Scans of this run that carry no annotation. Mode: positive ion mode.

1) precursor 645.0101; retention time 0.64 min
x=348.0005 y=53 / x=361.3989 y=57
x=363.4379 y=41 / x=440.1348 y=46
x=452.2778 y=39 / x=454.7121 y=37
x=458.7812 y=43 / x=513.0364 y=37
x=643.4490 y=37 / x=645.0073 y=100

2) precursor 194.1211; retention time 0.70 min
x=109.9593 y=7 / x=114.0239 y=14
x=133.0628 y=7 / x=135.0444 y=47
x=136.0862 y=11 / x=164.0216 y=12
x=175.0781 y=7 / x=176.9808 y=8
x=182.0348 y=7 / x=194.1187 y=100

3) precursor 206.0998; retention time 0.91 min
x=118.0652 y=37 / x=130.0667 y=7
x=143.0755 y=14 / x=144.0791 y=22
x=146.0581 y=62 / x=159.0970 y=20
x=180.0170 y=9 / x=186.9624 y=9
x=188.0704 y=100 / x=189.0776 y=6

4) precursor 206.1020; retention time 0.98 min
x=118.0633 y=13 / x=119.0654 y=4
x=132.0828 y=11 / x=143.0737 y=6
x=144.0818 y=10 / x=146.0590 y=44
x=159.0931 y=6 / x=170.0611 y=4
x=188.0715 y=100 / x=189.0678 y=9

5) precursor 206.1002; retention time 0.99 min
x=116.0493 y=3 / x=118.0633 y=7
x=132.0802 y=3 / x=143.0712 y=7
x=144.0797 y=16 / x=146.0585 y=21
x=159.0878 y=4 / x=170.0609 y=6
x=188.0698 y=100 / x=189.0732 y=10

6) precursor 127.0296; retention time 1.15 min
x=84.9611 y=100 / x=100.0778 y=32
x=102.9708 y=38 / x=105.0191 y=41
x=109.0294 y=31 / x=110.0590 y=26
x=120.9780 y=35

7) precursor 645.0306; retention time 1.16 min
x=323.8504 y=32 / x=379.4116 y=32
x=400.9755 y=44 / x=421.9938 y=32
x=502.8867 y=34 / x=512.9886 y=35
x=520.8542 y=43 / x=545.8801 y=34
x=553.9500 y=37 / x=645.0237 y=100

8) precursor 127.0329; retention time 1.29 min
x=82.0668 y=8 / x=84.9310 y=7
x=84.9588 y=100 / x=85.0327 y=11
x=97.0187 y=7 / x=102.9770 y=22
x=109.0294 y=6 / x=113.0180 y=11
x=115.0349 y=10 / x=120.9780 y=8

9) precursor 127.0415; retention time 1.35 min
x=79.0532 y=7 / x=84.9598 y=47
x=102.9490 y=9 / x=102.9715 y=11
x=108.0417 y=15 / x=115.0471 y=8
x=120.9802 y=7 / x=127.0387 y=100

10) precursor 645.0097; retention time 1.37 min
x=183.0076 y=30 / x=247.9052 y=37
x=372.1056 y=41 / x=402.2845 y=30
x=404.1912 y=30 / x=407.4841 y=30
x=413.1313 y=31 / x=461.0451 y=40
x=556.3018 y=36 / x=645.0032 y=100

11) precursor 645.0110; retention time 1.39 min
x=313.0939 y=61 / x=344.9605 y=59
x=357.9094 y=67 / x=364.9500 y=76
x=443.8653 y=80 / x=462.4469 y=67
x=553.9197 y=63 / x=566.0880 y=74
x=572.2159 y=61 / x=581.8348 y=100

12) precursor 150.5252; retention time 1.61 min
x=104.0113 y=69 / x=115.0219 y=100
x=122.0250 y=61 / x=128.0161 y=97
x=128.0408 y=61 / x=132.0018 y=56
x=133.0603 y=61 / x=144.9847 y=56
x=149.0158 y=53

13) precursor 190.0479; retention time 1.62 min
x=117.0263 y=6 / x=121.9576 y=8
x=144.0036 y=7 / x=151.0287 y=9
x=162.0547 y=100 / x=163.0539 y=14
x=167.9799 y=16 / x=168.0535 y=6
x=188.1176 y=6 / x=190.0507 y=11

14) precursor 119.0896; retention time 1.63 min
x=96.9967 y=60 / x=119.0888 y=100

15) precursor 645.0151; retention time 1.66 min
x=308.9515 y=59 / x=346.9676 y=44
x=359.2473 y=46 / x=405.4275 y=64
x=418.9432 y=49 / x=425.2332 y=46
x=450.5247 y=49 / x=558.4082 y=52
x=579.5940 y=52 / x=645.0187 y=100

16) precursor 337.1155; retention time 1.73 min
x=105.0366 y=42 / x=119.0468 y=46
x=154.9419 y=38 / x=171.9534 y=38
x=178.0943 y=43 / x=254.9381 y=33
x=261.9412 y=33 / x=277.9058 y=37
x=331.2206 y=100 / x=335.2156 y=46

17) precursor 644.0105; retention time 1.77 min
x=190.0126 y=7 / x=261.1009 y=6
x=339.2299 y=6 / x=395.7257 y=8
x=409.9401 y=8 / x=410.9516 y=12
x=424.5225 y=7 / x=453.0381 y=8
x=467.1854 y=9 / x=644.0098 y=100

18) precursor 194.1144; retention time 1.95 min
x=84.9614 y=4 / x=97.9895 y=6
x=111.1149 y=4 / x=116.0691 y=5
x=120.0860 y=6 / x=135.0430 y=17
x=150.9814 y=9 / x=167.1482 y=5
x=184.9958 y=4 / x=194.1161 y=100

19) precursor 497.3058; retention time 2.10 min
x=129.1307 y=65 / x=140.0687 y=87
x=171.1525 y=58 / x=309.8841 y=63
x=351.2820 y=62 / x=359.8102 y=79
x=367.0786 y=56 / x=377.2506 y=100
x=419.9944 y=62 / x=444.4563 y=63

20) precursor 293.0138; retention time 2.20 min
x=117.0890 y=8 / x=123.1156 y=9
x=136.0088 y=7 / x=145.0991 y=8
x=202.0585 y=7 / x=220.9850 y=9
x=246.1007 y=8 / x=255.0690 y=9
x=291.2081 y=8 / x=293.0112 y=100

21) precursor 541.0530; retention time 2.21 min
x=156.0104 y=28 / x=157.0978 y=8
x=244.1069 y=8 / x=268.7468 y=6
x=271.0316 y=100 / x=271.0991 y=7
x=272.0342 y=9 / x=357.9018 y=6
x=363.0117 y=10 / x=528.7554 y=7

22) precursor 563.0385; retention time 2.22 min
x=156.0136 y=4 / x=271.0286 y=6
x=292.9222 y=6 / x=293.0138 y=100
x=294.0170 y=16 / x=295.0085 y=11
x=308.9749 y=7 / x=311.0293 y=12
x=388.0417 y=5 / x=516.9905 y=4

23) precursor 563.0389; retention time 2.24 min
x=156.0145 y=5 / x=271.0312 y=8
x=292.9234 y=4 / x=293.0143 y=100
x=294.0203 y=12 / x=295.0074 y=11
x=311.0288 y=7 / x=312.0171 y=4
x=363.0075 y=5 / x=376.3749 y=4

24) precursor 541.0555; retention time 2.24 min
x=156.0098 y=42 / x=157.0149 y=6
x=271.0319 y=100 / x=272.0372 y=12
x=273.0248 y=8 / x=344.0326 y=5
x=344.9949 y=5 / x=347.0099 y=4
x=420.9620 y=5 / x=448.9861 y=5

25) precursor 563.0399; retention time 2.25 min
x=137.0817 y=8 / x=157.0088 y=8
x=271.0282 y=17 / x=293.0148 y=100
x=294.0078 y=11 / x=295.0129 y=9
x=311.0319 y=11 / x=344.9948 y=12
x=363.0147 y=9 / x=467.0083 y=13

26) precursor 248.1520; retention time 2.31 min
x=84.0801 y=13 / x=112.1102 y=9
x=119.0479 y=21 / x=147.0411 y=11
x=155.1181 y=29 / x=218.1370 y=8
x=225.0910 y=100 / x=226.0961 y=11
x=229.2028 y=41 / x=248.1530 y=79

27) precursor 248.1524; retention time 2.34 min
x=112.1113 y=4 / x=119.0497 y=7
x=155.1176 y=21 / x=212.1749 y=3
x=225.0910 y=62 / x=226.0936 y=11
x=227.1458 y=9 / x=229.2026 y=39
x=230.2052 y=8 / x=248.1520 y=100

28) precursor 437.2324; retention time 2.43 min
x=165.1015 y=8 / x=185.0510 y=7
x=197.9724 y=9 / x=209.0491 y=7
x=212.9950 y=7 / x=250.9560 y=9
x=288.0143 y=8 / x=307.1385 y=9
x=426.2181 y=8 / x=437.2375 y=100

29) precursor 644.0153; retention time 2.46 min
x=78.0663 y=9 / x=173.1231 y=9
x=269.0754 y=10 / x=271.9670 y=11
x=286.0059 y=12 / x=389.9839 y=13
x=461.9230 y=10 / x=532.4351 y=11
x=579.0679 y=10 / x=644.0182 y=100

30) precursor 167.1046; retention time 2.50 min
x=84.9595 y=83 / x=102.9695 y=13
x=105.0300 y=10 / x=113.0621 y=12
x=125.9830 y=33 / x=137.0528 y=11
x=143.9995 y=50 / x=149.0137 y=14
x=162.0090 y=35 / x=167.1035 y=100

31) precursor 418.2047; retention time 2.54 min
x=99.0817 y=13 / x=123.0427 y=28
x=165.0526 y=17 / x=235.1438 y=26
x=236.1305 y=100 / x=237.1308 y=44
x=253.1186 y=17 / x=253.1530 y=84
x=416.2379 y=15 / x=418.2090 y=59

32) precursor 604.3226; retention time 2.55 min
x=150.0896 y=18 / x=180.1039 y=21
x=206.1176 y=31 / x=275.1783 y=16
x=289.2028 y=12 / x=520.2847 y=50
x=532.2803 y=24 / x=550.2957 y=40
x=586.3042 y=20 / x=604.3218 y=100

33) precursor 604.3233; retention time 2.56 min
x=131.0338 y=8 / x=150.0897 y=15
x=180.1014 y=11 / x=206.1186 y=22
x=216.1248 y=11 / x=275.1462 y=11
x=370.9478 y=8 / x=550.2936 y=26
x=586.3284 y=12 / x=604.3202 y=100

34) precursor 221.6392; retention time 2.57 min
x=79.0541 y=3 / x=84.0804 y=3
x=100.0773 y=3 / x=107.0494 y=100
x=107.0906 y=3 / x=121.0545 y=3
x=159.0932 y=3 / x=193.0894 y=3
x=199.9981 y=3 / x=206.1219 y=18

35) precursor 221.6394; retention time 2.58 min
x=107.0489 y=100 / x=108.0544 y=6
x=121.0646 y=7 / x=149.0471 y=2
x=149.0604 y=2 / x=170.9998 y=2
x=198.0552 y=2 / x=206.1197 y=26
x=207.1204 y=11 / x=220.1294 y=2

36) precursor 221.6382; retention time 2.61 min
x=95.0661 y=8 / x=96.0449 y=7
x=107.0235 y=20 / x=107.0488 y=100
x=124.0771 y=10 / x=199.0666 y=7
x=206.1157 y=45 / x=208.0629 y=7
x=208.1249 y=12 / x=220.0968 y=16

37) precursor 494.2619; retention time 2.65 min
x=123.0449 y=4 / x=180.0960 y=4
x=220.1373 y=4 / x=263.1384 y=5
x=277.1958 y=4 / x=327.1599 y=4
x=353.1515 y=5 / x=392.7995 y=4
x=428.0759 y=4 / x=494.2618 y=100

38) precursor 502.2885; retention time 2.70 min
x=137.0616 y=10 / x=235.1466 y=14
x=236.1286 y=75 / x=250.1407 y=11
x=306.2090 y=11 / x=324.2284 y=12
x=395.3835 y=12 / x=500.2187 y=11
x=500.3226 y=11 / x=502.2867 y=100

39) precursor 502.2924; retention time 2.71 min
x=122.0354 y=8 / x=137.0588 y=19
x=235.1364 y=21 / x=236.1284 y=62
x=237.1284 y=15 / x=262.0070 y=9
x=324.2263 y=15 / x=402.8099 y=10
x=485.2484 y=9 / x=502.2965 y=100

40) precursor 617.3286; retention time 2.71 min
x=243.9431 y=27 / x=245.9377 y=49
x=331.9549 y=33 / x=393.9715 y=60
x=413.9726 y=52 / x=455.9899 y=30
x=475.9887 y=32 / x=477.9890 y=46
x=540.0093 y=100 / x=617.3371 y=89

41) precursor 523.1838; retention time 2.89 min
x=137.0583 y=11 / x=149.0603 y=11
x=177.0544 y=97 / x=206.1160 y=19
x=250.1447 y=15 / x=267.1680 y=27
x=294.9910 y=11 / x=426.3792 y=12
x=443.2198 y=20 / x=523.1763 y=100

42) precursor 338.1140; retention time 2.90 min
x=136.0752 y=40 / x=149.0562 y=19
x=164.0686 y=100 / x=182.0806 y=64
x=238.0437 y=20 / x=244.0954 y=20
x=279.1963 y=20 / x=313.1971 y=24
x=332.2345 y=27 / x=336.1952 y=20

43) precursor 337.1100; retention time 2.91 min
x=124.0733 y=9 / x=133.0874 y=4
x=134.9938 y=6 / x=136.0763 y=16
x=164.0690 y=14 / x=165.0559 y=4
x=182.0811 y=37 / x=183.0835 y=6
x=262.0461 y=4 / x=337.1050 y=100

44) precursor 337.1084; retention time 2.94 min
x=182.0775 y=11 / x=190.9632 y=4
x=224.7994 y=4 / x=252.1180 y=4
x=255.0309 y=5 / x=288.0699 y=4
x=295.7099 y=4 / x=312.9690 y=4
x=316.1180 y=5 / x=337.1046 y=100

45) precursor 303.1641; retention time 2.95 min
x=124.0756 y=46 / x=180.1042 y=100
x=193.8710 y=9 / x=200.0589 y=8
x=212.9532 y=7 / x=261.1015 y=10
x=285.1057 y=10 / x=288.9866 y=8
x=298.0535 y=8 / x=303.1660 y=37

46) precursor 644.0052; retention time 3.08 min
x=355.2802 y=12 / x=389.9332 y=11
x=417.0844 y=11 / x=420.9806 y=11
x=486.9799 y=11 / x=597.2772 y=16
x=633.2855 y=12 / x=641.0045 y=20
x=641.3500 y=13 / x=644.0147 y=100

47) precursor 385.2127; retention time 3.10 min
x=79.1150 y=10 / x=107.0469 y=15
x=149.0593 y=22 / x=220.1342 y=68
x=221.1399 y=8 / x=237.1561 y=42
x=238.0594 y=10 / x=260.1306 y=12
x=375.6963 y=8 / x=385.2070 y=100

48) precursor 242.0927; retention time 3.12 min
x=137.0573 y=17 / x=146.0361 y=10
x=150.0569 y=12 / x=154.0359 y=12
x=160.0562 y=10 / x=163.0279 y=10
x=197.0160 y=18 / x=215.0228 y=13
x=229.0833 y=9 / x=242.0932 y=100

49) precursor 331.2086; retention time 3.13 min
x=105.0356 y=15 / x=125.1050 y=8
x=149.0567 y=18 / x=204.1002 y=7
x=216.9767 y=10 / x=230.2596 y=8
x=232.9732 y=11 / x=253.1127 y=9
x=273.0482 y=9 / x=331.2102 y=100

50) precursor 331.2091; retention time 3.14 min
x=105.0296 y=6 / x=149.0585 y=23
x=191.0625 y=7 / x=195.1505 y=5
x=211.1034 y=4 / x=286.0086 y=5
x=311.1391 y=5 / x=312.1339 y=4
x=329.1908 y=10 / x=331.2092 y=100

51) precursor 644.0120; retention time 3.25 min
x=137.0616 y=12 / x=175.0865 y=10
x=189.0036 y=10 / x=335.7628 y=10
x=367.3925 y=12 / x=512.4222 y=10
x=571.0473 y=12 / x=579.6101 y=13
x=603.7016 y=11 / x=644.0157 y=100

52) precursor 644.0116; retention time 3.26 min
x=135.0283 y=11 / x=161.0599 y=11
x=171.1137 y=12 / x=204.8319 y=15
x=286.1274 y=12 / x=312.0853 y=11
x=613.2391 y=10 / x=637.8053 y=12
x=640.3202 y=11 / x=644.0110 y=100

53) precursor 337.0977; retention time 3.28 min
x=189.0099 y=20 / x=191.0194 y=20
x=191.0727 y=25 / x=201.0988 y=22
x=243.1100 y=47 / x=277.0121 y=19
x=285.1215 y=51 / x=286.1233 y=37
x=303.1387 y=100 / x=304.1411 y=40

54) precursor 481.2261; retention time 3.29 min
x=136.0590 y=7 / x=191.0331 y=9
x=208.0407 y=9 / x=215.0224 y=12
x=346.9625 y=8 / x=401.2183 y=7
x=423.0788 y=7 / x=448.1073 y=8
x=461.1597 y=9 / x=481.2278 y=100

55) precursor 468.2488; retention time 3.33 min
x=211.1259 y=11 / x=282.9066 y=11
x=285.1267 y=14 / x=285.1590 y=29
x=343.1653 y=22 / x=344.1696 y=46
x=345.1756 y=23 / x=434.9151 y=9
x=466.2958 y=9 / x=468.2514 y=100

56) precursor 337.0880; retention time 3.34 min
x=124.0586 y=41 / x=144.9674 y=41
x=192.1019 y=53 / x=207.0417 y=50
x=255.1078 y=100 / x=273.9978 y=41
x=275.1871 y=35 / x=279.0845 y=36
x=301.7293 y=58 / x=335.1795 y=77

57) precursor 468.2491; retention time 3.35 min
x=116.0734 y=13 / x=211.1255 y=13
x=212.1266 y=14 / x=271.1385 y=14
x=284.1552 y=11 / x=285.1556 y=30
x=344.1753 y=100 / x=345.1742 y=19
x=440.6526 y=12 / x=468.2513 y=62

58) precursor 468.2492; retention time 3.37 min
x=136.0090 y=14 / x=174.0355 y=13
x=211.1314 y=17 / x=285.1620 y=58
x=286.1616 y=13 / x=303.1724 y=15
x=343.1678 y=18 / x=344.1735 y=93
x=345.1803 y=32 / x=468.2470 y=100

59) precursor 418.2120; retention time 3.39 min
x=120.0816 y=11 / x=220.1050 y=9
x=294.1357 y=77 / x=295.1439 y=25
x=297.0812 y=13 / x=331.9277 y=9
x=367.7338 y=10 / x=385.0179 y=13
x=388.1917 y=10 / x=418.2075 y=100

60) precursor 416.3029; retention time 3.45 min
x=233.1069 y=11 / x=243.0625 y=9
x=294.1349 y=100 / x=317.0030 y=9
x=319.1092 y=17 / x=331.1112 y=9
x=336.1352 y=12 / x=356.6740 y=12
x=394.6674 y=13 / x=416.3031 y=64

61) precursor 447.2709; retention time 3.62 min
x=179.0044 y=9 / x=231.1790 y=10
x=285.1185 y=10 / x=365.1307 y=7
x=401.3318 y=7 / x=412.5060 y=7
x=421.1212 y=7 / x=437.2111 y=8
x=444.7036 y=8 / x=447.2744 y=100

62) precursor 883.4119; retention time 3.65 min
x=250.1399 y=20 / x=263.0658 y=16
x=291.0625 y=34 / x=297.1119 y=17
x=323.0921 y=100 / x=324.0927 y=18
x=422.1633 y=16 / x=439.1890 y=46
x=617.2575 y=49 / x=883.4123 y=67

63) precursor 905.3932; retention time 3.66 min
x=173.0647 y=3 / x=489.2062 y=5
x=557.6825 y=3 / x=571.4230 y=3
x=597.2217 y=3 / x=598.2133 y=4
x=725.4570 y=3 / x=754.5385 y=3
x=903.3984 y=3 / x=905.4009 y=100

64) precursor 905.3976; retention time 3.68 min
x=410.0158 y=7 / x=489.1998 y=9
x=499.7399 y=8 / x=521.2361 y=10
x=578.1287 y=8 / x=617.2727 y=8
x=696.6345 y=8 / x=776.1123 y=8
x=903.3725 y=10 / x=905.4009 y=100

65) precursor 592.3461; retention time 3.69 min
x=164.0706 y=5 / x=211.1224 y=3
x=343.1660 y=100 / x=344.1692 y=22
x=345.1725 y=3 / x=466.2353 y=5
x=467.2412 y=5

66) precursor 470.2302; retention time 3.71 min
x=145.1028 y=14 / x=167.0860 y=10
x=317.1584 y=23 / x=343.1790 y=13
x=345.1450 y=100 / x=346.1485 y=19
x=397.3076 y=11 / x=468.2332 y=15
x=468.3143 y=16 / x=470.2280 y=38

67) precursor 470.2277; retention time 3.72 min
x=331.2123 y=12 / x=344.1588 y=14
x=345.1430 y=100 / x=346.1508 y=33
x=368.0898 y=10 / x=398.0789 y=10
x=410.0899 y=16 / x=459.6937 y=10
x=468.2991 y=16 / x=470.2241 y=28

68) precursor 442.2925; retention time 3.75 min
x=137.0527 y=6 / x=151.0842 y=4
x=173.1398 y=3 / x=177.0524 y=4
x=232.9799 y=3 / x=253.1201 y=4
x=385.6780 y=5 / x=387.2752 y=5
x=408.8757 y=4 / x=442.2966 y=100

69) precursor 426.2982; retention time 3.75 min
x=107.0492 y=6 / x=119.0833 y=6
x=123.0438 y=6 / x=294.1820 y=7
x=297.1714 y=7 / x=335.0678 y=9
x=336.1647 y=7 / x=363.1187 y=8
x=395.9929 y=12 / x=426.3032 y=100

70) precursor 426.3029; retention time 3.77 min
x=121.1026 y=9 / x=150.0950 y=9
x=177.0593 y=10 / x=180.0984 y=17
x=217.0042 y=10 / x=220.1000 y=11
x=275.1546 y=8 / x=344.6690 y=9
x=408.3015 y=9 / x=426.3029 y=100

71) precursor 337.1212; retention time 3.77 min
x=125.0389 y=33 / x=136.0560 y=36
x=151.0756 y=41 / x=159.0975 y=38
x=188.1125 y=36 / x=220.1129 y=34
x=238.1273 y=40 / x=294.0014 y=42
x=316.1363 y=34 / x=324.1389 y=100

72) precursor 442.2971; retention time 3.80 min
x=145.0314 y=3 / x=158.0960 y=3
x=177.0590 y=6 / x=326.2149 y=4
x=329.1211 y=3 / x=343.6595 y=4
x=346.0687 y=4 / x=415.1886 y=3
x=440.3175 y=3 / x=442.2969 y=100

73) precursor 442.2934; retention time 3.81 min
x=145.0293 y=5 / x=177.0555 y=13
x=250.1331 y=3 / x=255.0433 y=3
x=285.0687 y=3 / x=344.1444 y=3
x=363.1665 y=3 / x=382.0217 y=3
x=410.1286 y=3 / x=442.2955 y=100

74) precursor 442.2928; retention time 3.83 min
x=177.0612 y=7 / x=190.0909 y=6
x=218.9897 y=6 / x=298.0855 y=7
x=316.1764 y=6 / x=350.2050 y=6
x=373.9764 y=8 / x=424.2971 y=7
x=440.3198 y=13 / x=442.2946 y=100

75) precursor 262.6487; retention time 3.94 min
x=81.0713 y=12 / x=95.0835 y=19
x=166.0770 y=18 / x=224.1247 y=44
x=233.1337 y=30 / x=237.0676 y=10
x=242.1370 y=100 / x=243.0942 y=14
x=251.0953 y=19 / x=251.1364 y=30

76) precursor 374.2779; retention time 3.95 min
x=133.1002 y=5 / x=145.1022 y=6
x=147.1164 y=5 / x=159.1167 y=5
x=213.1646 y=8 / x=337.2541 y=6
x=355.2627 y=100 / x=356.2664 y=32
x=357.2697 y=5 / x=374.2773 y=10

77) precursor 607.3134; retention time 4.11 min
x=148.0759 y=39 / x=166.0863 y=100
x=167.0885 y=13 / x=180.1022 y=35
x=291.1684 y=71 / x=292.1692 y=26
x=303.1706 y=66 / x=305.1483 y=28
x=482.2343 y=21 / x=607.3066 y=69

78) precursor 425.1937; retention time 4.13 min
x=91.0442 y=70 / x=124.0767 y=100
x=145.0251 y=61 / x=189.1534 y=78
x=229.1381 y=69 / x=255.1637 y=72
x=288.1306 y=63 / x=383.8550 y=76
x=388.0988 y=57 / x=404.0754 y=78

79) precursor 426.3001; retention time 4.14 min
x=154.9331 y=5 / x=177.0539 y=6
x=201.0653 y=4 / x=242.1396 y=6
x=310.2242 y=5 / x=366.7169 y=5
x=403.1457 y=5 / x=408.2902 y=6
x=424.2457 y=5 / x=426.3009 y=100

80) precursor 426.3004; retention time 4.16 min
x=181.0391 y=4 / x=203.1277 y=4
x=225.1043 y=4 / x=230.1034 y=5
x=257.0697 y=5 / x=320.9968 y=4
x=355.2587 y=4 / x=359.1192 y=4
x=410.3088 y=4 / x=426.3012 y=100

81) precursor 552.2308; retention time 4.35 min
x=395.2294 y=15 / x=413.2364 y=63
x=414.2391 y=12 / x=431.2491 y=45
x=449.2586 y=14 / x=493.1986 y=22
x=511.2029 y=43 / x=529.2154 y=100
x=530.2218 y=29 / x=531.2155 y=19

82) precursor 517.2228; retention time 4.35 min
x=125.0709 y=9 / x=142.9398 y=100
x=144.9340 y=10 / x=167.1059 y=8
x=233.0719 y=8 / x=237.1675 y=8
x=331.2168 y=8 / x=334.1119 y=9
x=394.0169 y=8 / x=517.2230 y=46

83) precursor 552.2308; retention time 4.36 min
x=395.2281 y=44 / x=413.2383 y=100
x=414.2369 y=25 / x=431.2481 y=34
x=493.1881 y=34 / x=494.1893 y=17
x=511.2018 y=61 / x=512.2038 y=20
x=529.2122 y=93 / x=530.2177 y=48

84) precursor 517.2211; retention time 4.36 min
x=142.9113 y=9 / x=142.9375 y=100
x=162.1152 y=8 / x=162.1459 y=8
x=191.1333 y=8 / x=235.0263 y=9
x=252.1826 y=6 / x=357.2821 y=7
x=422.2289 y=12 / x=517.2151 y=54

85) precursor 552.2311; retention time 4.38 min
x=395.2270 y=27 / x=396.2322 y=13
x=413.2380 y=50 / x=431.2442 y=25
x=493.1989 y=26 / x=511.2045 y=29
x=512.2040 y=15 / x=529.2159 y=100
x=530.2233 y=36 / x=531.2227 y=10

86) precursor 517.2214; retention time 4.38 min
x=142.9387 y=100 / x=144.9268 y=7
x=144.9436 y=8 / x=159.1137 y=8
x=160.9443 y=12 / x=231.0178 y=7
x=357.2869 y=10 / x=358.2853 y=7
x=461.2762 y=7 / x=517.2174 y=52

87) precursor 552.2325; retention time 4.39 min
x=395.2259 y=22 / x=413.2366 y=46
x=414.2366 y=10 / x=431.2479 y=25
x=493.2000 y=15 / x=511.2024 y=42
x=512.2083 y=10 / x=529.2142 y=100
x=530.2192 y=34 / x=531.2151 y=12

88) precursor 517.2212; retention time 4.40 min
x=142.9388 y=100 / x=203.1762 y=5
x=282.1366 y=5 / x=340.1282 y=5
x=358.2842 y=10 / x=417.3292 y=8
x=437.2794 y=5 / x=460.3270 y=5
x=495.2648 y=5 / x=517.2289 y=28

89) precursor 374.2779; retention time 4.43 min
x=147.1190 y=17 / x=160.1210 y=12
x=161.1338 y=17 / x=199.1487 y=12
x=207.1378 y=10 / x=337.2562 y=8
x=355.2636 y=100 / x=356.2662 y=31
x=357.2804 y=21 / x=374.2819 y=25

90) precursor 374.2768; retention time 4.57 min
x=145.1010 y=6 / x=199.1477 y=6
x=213.1642 y=7 / x=239.1804 y=7
x=245.1542 y=6 / x=254.2038 y=5
x=337.2531 y=5 / x=355.2640 y=100
x=356.2671 y=29 / x=374.2761 y=8

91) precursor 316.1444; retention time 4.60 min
x=124.0760 y=9 / x=143.0839 y=9
x=149.0608 y=40 / x=180.1028 y=100
x=222.0494 y=10 / x=240.0560 y=33
x=264.1630 y=17 / x=296.1040 y=10
x=303.1657 y=30 / x=306.1677 y=9

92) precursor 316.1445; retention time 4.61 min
x=121.1056 y=20 / x=149.0624 y=43
x=166.0887 y=15 / x=178.0556 y=28
x=180.0992 y=100 / x=181.1023 y=22
x=222.0402 y=37 / x=240.0527 y=50
x=264.1602 y=16 / x=303.1693 y=33

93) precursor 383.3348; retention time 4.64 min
x=147.1179 y=29 / x=180.1011 y=13
x=217.1948 y=20 / x=257.2257 y=17
x=281.2229 y=16 / x=365.3194 y=100
x=366.3323 y=19 / x=381.2440 y=16
x=381.3122 y=15 / x=383.3353 y=42

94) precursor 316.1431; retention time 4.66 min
x=149.0602 y=28 / x=180.1021 y=100
x=181.1041 y=14 / x=222.0464 y=9
x=240.0587 y=23 / x=255.1611 y=12
x=258.0352 y=8 / x=258.0647 y=17
x=259.0695 y=8 / x=303.1700 y=41

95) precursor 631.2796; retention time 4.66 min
x=180.1024 y=22 / x=222.0453 y=14
x=254.0658 y=10 / x=303.1681 y=10
x=329.1236 y=12 / x=347.1365 y=35
x=365.1377 y=29 / x=475.2446 y=9
x=508.2098 y=11 / x=631.2871 y=100

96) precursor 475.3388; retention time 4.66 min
x=180.0980 y=10 / x=223.1008 y=12
x=269.1131 y=14 / x=303.1683 y=18
x=323.2081 y=9 / x=413.2365 y=10
x=431.2596 y=20 / x=443.2693 y=9
x=473.3393 y=10 / x=475.3400 y=100

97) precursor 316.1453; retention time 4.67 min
x=124.0784 y=12 / x=149.0590 y=19
x=180.1020 y=100 / x=181.1053 y=13
x=196.0663 y=11 / x=222.0428 y=13
x=240.0559 y=28 / x=258.0657 y=10
x=303.1725 y=38 / x=304.1785 y=8

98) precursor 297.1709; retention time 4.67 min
x=125.0835 y=21 / x=126.0915 y=50
x=131.0729 y=40 / x=154.0762 y=67
x=166.0874 y=100 / x=167.0891 y=18
x=180.1019 y=90 / x=235.1306 y=57
x=271.1429 y=20 / x=291.1762 y=25

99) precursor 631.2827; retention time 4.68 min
x=240.0545 y=19 / x=347.1279 y=23
x=357.2823 y=58 / x=358.2880 y=20
x=365.1382 y=41 / x=401.1382 y=13
x=431.2455 y=21 / x=449.2576 y=32
x=467.2668 y=16 / x=631.2823 y=100

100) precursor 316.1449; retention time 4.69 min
x=138.0930 y=6 / x=149.0586 y=25
x=166.0860 y=5 / x=180.1020 y=100
x=181.1187 y=5 / x=196.0639 y=6
x=222.0489 y=10 / x=240.0563 y=24
x=258.0641 y=7 / x=303.1705 y=33

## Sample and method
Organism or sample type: Homo sapiens
MS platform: impact
Run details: time: day 6; extract: ethanol-water (9:1); clinical group: healthy; method: C18 reverse phase, ESI positive, Maxis Impact HD; material: feces
Study: Malawi Legume Study
Repository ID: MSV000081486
